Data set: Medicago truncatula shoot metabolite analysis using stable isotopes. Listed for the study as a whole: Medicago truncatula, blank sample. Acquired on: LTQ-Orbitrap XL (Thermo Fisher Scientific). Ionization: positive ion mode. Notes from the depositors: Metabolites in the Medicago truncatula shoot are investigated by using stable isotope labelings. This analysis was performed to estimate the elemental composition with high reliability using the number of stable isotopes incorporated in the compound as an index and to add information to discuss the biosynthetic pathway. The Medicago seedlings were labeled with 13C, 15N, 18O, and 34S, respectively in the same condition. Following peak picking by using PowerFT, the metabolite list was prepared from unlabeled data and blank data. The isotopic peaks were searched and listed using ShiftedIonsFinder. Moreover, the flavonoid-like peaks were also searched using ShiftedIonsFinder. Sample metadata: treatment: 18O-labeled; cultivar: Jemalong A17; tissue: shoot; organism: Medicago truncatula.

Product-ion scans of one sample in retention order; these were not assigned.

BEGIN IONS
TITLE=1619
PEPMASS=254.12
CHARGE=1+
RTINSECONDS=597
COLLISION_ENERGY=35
153.04 1
163.10 8
188.11 9
190.03 2
206.16 3
208.16 3
210.23 1
213.11 1
218.44 6
219.21 11
226.21 1
231.06 1
236.25 46
236.96 100
END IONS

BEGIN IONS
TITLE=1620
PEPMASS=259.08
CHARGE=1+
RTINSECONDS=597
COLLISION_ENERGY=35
155.11 9
175.22 15
185.08 76
187.03 26
213.22 35
215.24 21
217.19 12
218.06 11
229.27 10
231.15 15
235.85 21
241.08 100
242.22 11
250.03 31
END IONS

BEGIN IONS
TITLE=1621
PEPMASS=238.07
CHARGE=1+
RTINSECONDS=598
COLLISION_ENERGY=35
120.09 2
162.01 1
176.08 2
180.12 2
192.10 2
196.24 2
202.10 24
203.12 2
209.18 1
210.16 4
220.08 100
221.09 5
223.21 1
END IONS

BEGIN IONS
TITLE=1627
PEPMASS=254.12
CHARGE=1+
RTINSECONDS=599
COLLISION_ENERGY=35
163.08 10
188.17 4
190.06 3
206.20 3
208.22 11
210.14 3
212.36 3
213.12 9
218.25 5
219.03 12
231.00 6
236.31 62
236.99 100
245.24 3
END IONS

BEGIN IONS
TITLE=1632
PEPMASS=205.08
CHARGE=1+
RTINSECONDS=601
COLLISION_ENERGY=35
73.97 41
102.06 23
120.03 32
144.07 85
149.05 4
158.98 53
161.07 13
163.19 4
169.95 4
177.08 8
181.77 10
187.04 20
188.16 100
195.91 5
END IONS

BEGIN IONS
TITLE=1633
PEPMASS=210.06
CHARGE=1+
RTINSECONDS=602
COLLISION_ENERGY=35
169.06 1
175.05 8
182.10 1
186.86 1
192.90 100
195.20 3
END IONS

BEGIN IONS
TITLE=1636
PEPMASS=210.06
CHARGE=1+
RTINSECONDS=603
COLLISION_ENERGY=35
169.15 1
175.07 8
181.97 1
192.94 100
195.15 2
END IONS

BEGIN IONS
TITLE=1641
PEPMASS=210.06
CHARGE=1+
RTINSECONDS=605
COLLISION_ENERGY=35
162.93 5
175.03 9
179.10 4
189.17 1
191.08 3
192.93 100
193.99 2
END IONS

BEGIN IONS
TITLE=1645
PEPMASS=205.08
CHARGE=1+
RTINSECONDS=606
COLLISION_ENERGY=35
74.05 43
102.08 23
118.04 4
120.11 29
144.09 90
159.04 61
161.18 13
163.08 5
168.83 5
177.06 8
181.73 11
187.25 25
188.06 100
196.00 6
END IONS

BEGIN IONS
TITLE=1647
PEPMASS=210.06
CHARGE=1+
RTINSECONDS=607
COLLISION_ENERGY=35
162.97 5
175.02 9
179.03 4
191.14 2
192.94 100
194.01 2
END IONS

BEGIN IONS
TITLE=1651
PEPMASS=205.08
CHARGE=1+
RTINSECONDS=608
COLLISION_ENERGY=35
73.99 39
102.09 24
118.12 5
120.08 32
144.11 85
145.08 4
159.12 56
161.14 9
163.12 5
177.15 6
181.85 12
187.04 21
188.05 100
195.98 6
END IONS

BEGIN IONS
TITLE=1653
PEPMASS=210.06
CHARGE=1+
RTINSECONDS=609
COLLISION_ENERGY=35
162.96 4
174.98 8
179.06 4
191.22 2
192.96 100
193.98 2
END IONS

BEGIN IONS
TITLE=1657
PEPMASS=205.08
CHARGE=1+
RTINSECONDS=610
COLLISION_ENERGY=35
74.01 36
102.14 22
120.09 27
144.07 82
159.05 54
160.30 4
161.13 11
163.11 4
166.06 5
177.17 6
181.84 12
187.05 17
188.08 100
195.97 6
END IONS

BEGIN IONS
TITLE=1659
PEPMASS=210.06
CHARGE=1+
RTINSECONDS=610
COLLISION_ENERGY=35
162.94 5
175.00 8
179.04 5
190.99 2
192.98 100
194.11 2
END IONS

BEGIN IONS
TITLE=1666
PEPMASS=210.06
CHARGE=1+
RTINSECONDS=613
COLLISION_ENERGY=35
175.03 8
192.89 100
195.19 1
END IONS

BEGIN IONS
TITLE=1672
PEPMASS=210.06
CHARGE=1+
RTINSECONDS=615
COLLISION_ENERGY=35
169.07 1
174.94 8
182.23 1
192.96 100
195.18 2
END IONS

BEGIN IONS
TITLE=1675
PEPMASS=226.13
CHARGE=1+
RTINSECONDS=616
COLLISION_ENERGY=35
144.99 1
162.94 11
180.19 2
185.00 1
208.87 100
END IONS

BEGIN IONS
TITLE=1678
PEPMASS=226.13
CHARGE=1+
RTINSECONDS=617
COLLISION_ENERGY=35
145.02 1
162.99 14
180.12 2
208.32 14
209.07 100
END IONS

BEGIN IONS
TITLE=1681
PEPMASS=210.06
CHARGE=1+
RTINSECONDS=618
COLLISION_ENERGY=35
169.04 2
174.95 8
182.14 1
186.82 2
192.94 100
195.25 3
END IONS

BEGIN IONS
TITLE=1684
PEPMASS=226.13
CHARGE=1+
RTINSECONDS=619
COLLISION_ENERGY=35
144.99 2
163.06 13
180.18 2
208.30 13
208.92 100
END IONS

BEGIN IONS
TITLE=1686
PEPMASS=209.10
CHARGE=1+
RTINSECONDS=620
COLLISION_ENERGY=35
144.99 12
149.16 2
151.09 4
153.12 4
162.93 100
165.17 4
167.33 5
168.06 3
181.12 4
186.02 3
191.03 37
191.99 4
193.02 21
208.97 3
END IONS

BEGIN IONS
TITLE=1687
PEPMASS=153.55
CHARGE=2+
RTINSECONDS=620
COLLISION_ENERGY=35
81.01 3
92.98 8
95.02 31
96.98 6
106.98 9
109.07 48
111.12 8
112.03 5
122.82 3
125.06 9
130.25 5
135.08 100
136.05 8
137.09 3
END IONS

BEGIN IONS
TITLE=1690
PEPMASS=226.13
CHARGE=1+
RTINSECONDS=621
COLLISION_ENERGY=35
162.96 11
180.08 2
208.86 100
END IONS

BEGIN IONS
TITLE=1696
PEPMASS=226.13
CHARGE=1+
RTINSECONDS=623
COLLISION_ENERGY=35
145.10 1
163.02 13
180.03 2
208.35 16
208.98 100
END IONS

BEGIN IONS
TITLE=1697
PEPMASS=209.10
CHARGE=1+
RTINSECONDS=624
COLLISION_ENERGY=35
145.08 10
149.10 2
151.14 3
153.12 3
163.00 100
164.23 2
165.15 3
167.06 4
168.01 3
181.14 4
191.08 24
192.24 3
193.03 14
209.14 2
END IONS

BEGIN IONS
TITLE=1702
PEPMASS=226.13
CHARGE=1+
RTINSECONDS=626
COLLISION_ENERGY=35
163.05 14
180.18 2
208.37 19
208.98 100
END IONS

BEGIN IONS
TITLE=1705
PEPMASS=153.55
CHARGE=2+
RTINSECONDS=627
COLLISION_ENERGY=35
59.94 3
93.00 9
94.99 34
97.09 5
107.06 9
109.05 46
111.03 8
112.08 5
118.41 3
125.06 9
130.35 5
135.04 100
135.99 8
141.14 3
END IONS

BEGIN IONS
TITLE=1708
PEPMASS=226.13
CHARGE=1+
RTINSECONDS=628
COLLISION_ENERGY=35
162.97 12
180.15 1
208.87 100
END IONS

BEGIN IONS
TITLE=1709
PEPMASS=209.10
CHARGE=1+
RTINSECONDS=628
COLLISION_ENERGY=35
127.20 2
144.97 10
149.14 3
151.19 6
153.05 2
162.93 100
165.10 2
167.13 4
168.10 2
181.22 3
191.13 27
192.36 5
193.01 12
208.98 2
END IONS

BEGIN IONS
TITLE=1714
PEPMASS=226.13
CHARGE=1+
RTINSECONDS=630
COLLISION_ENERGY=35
163.00 12
180.16 2
208.89 100
END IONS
